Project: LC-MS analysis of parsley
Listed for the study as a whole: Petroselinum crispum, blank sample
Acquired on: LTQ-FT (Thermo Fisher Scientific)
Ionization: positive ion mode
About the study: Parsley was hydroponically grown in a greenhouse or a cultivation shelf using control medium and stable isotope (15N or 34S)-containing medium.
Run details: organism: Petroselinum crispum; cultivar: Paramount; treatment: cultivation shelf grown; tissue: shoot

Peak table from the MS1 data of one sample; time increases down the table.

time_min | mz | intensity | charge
5.63 | 199.9877 | 3.1e4 | -
5.63 | 196.0165 | 1.7e4 | -
5.93 | 227.9824 | 2.4e4 | -
8.69 | 324.2065 | 3.8e4 | -
9.58 | 480.4920 | 8.9e4 | -
9.58 | 562.0730 | 8.2e4 | -
9.58 | 1105.6970 | 5.0e4 | -
9.84 | 265.0153 | 1.3e6 | -
9.84 | 280.9928 | 8.6e5 | -
9.84 | 192.0617 | 5.7e5 | -
9.84 | 241.9992 | 5.2e5 | -
9.84 | 257.9770 | 3.2e5 | -
9.84 | 197.0405 | 2.5e5 | -
9.84 | 213.0180 | 2.4e5 | -
9.84 | 562.9544 | 2.2e5 | -
9.84 | 208.0390 | 2.1e5 | -
9.84 | 964.8226 | 2.1e5 | -
9.84 | 151.0352 | 1.9e5 | -
9.84 | 959.6796 | 1.8e5 | -
9.84 | 517.7165 | 1.8e5 | -
9.84 | 561.1977 | 1.8e5 | -
9.84 | 747.0848 | 1.7e5 | -
9.84 | 748.6455 | 1.7e5 | -
9.84 | 614.7400 | 1.7e5 | -
9.84 | 169.0454 | 1.7e5 | -
9.84 | 673.2260 | 1.7e5 | -
9.84 | 560.3209 | 1.5e5 | -
9.84 | 612.6515 | 1.5e5 | -
9.84 | 677.0195 | 1.3e5 | -
9.84 | 1120.6061 | 1.2e5 | -
9.84 | 967.4187 | 1.1e5 | -
11.42 | 562.9527 | 1.8e5 | -
11.42 | 442.7955 | 1.8e5 | -
11.42 | 962.2479 | 1.6e5 | -
11.42 | 394.9255 | 1.1e5 | -
11.42 | 747.0861 | 1.0e5 | -
11.42 | 560.7531 | 6.8e4 | -
11.58 | 519.2117 | 1.8e5 | -
11.58 | 967.4156 | 1.7e5 | -
11.58 | 614.7380 | 1.6e5 | -
